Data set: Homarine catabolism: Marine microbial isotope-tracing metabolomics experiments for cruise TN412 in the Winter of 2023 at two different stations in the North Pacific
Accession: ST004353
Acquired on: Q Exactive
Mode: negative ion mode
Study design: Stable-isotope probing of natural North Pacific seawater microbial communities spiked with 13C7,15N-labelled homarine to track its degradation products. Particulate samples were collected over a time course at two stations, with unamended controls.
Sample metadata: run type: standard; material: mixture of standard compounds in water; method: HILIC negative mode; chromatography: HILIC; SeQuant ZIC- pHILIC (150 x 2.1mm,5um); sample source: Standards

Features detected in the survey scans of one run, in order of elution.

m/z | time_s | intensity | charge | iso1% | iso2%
135.067 | 347 | 1.9e5 | - | - | -
173.082 | 347 | 1.7e5 | - | - | -
162.078 | 347 | 1.5e5 | - | - | -
104.024 | 347 | 1.2e5 | - | - | -
133.040 | 347 | 1.2e5 | - | - | -
161.046 | 347 | 1.2e5 | - | - | -
148.062 | 347 | 1.1e5 | - | - | -
79.029 | 347 | 1.1e5 | - | - | -
84.019 | 347 | 1.1e5 | - | - | -
122.071 | 347 | 9.2e4 | - | - | -
158.046 | 347 | 9.2e4 | - | - | -
164.057 | 347 | 7.9e4 | - | - | -
294.904 | 347 | 7.4e4 | - | - | -
93.045 | 347 | 6.9e4 | - | - | -
199.073 | 347 | 6.1e4 | - | - | -
110.024 | 347 | 6.0e4 | - | - | -
176.057 | 347 | 6.0e4 | - | - | -
115.050 | 347 | 5.2e4 | - | - | -
243.100 | 347 | 5.0e4 | - | - | -
227.105 | 347 | 5.0e4 | - | - | -
155.035 | 347 | 4.6e4 | - | - | -
189.089 | 347 | 4.5e4 | - | - | -
218.104 | 347 | 4.4e4 | - | - | -
172.070 | 347 | 4.3e4 | - | - | -
264.109 | 347 | 3.9e4 | - | - | -
101.076 | 347 | 3.7e4 | - | - | -
116.034 | 348 | 4.0e4 | - | - | -
116.024 | 349 | 1.7e5 | - | - | -
213.089 | 349 | 1.1e5 | - | - | -
135.055 | 349 | 1.1e5 | - | - | -
225.089 | 349 | 9.0e4 | - | - | -
125.071 | 349 | 7.0e4 | - | - | -
117.045 | 349 | 6.6e4 | - | - | -
237.089 | 349 | 6.3e4 | - | - | -
196.062 | 349 | 5.7e4 | - | - | -
151.050 | 349 | 5.6e4 | - | - | -
85.040 | 349 | 5.4e4 | - | - | -
473.283 | 349 | 4.7e4 | - | - | -
199.062 | 349 | 4.3e4 | - | - | -
172.051 | 349 | 3.6e4 | - | - | -
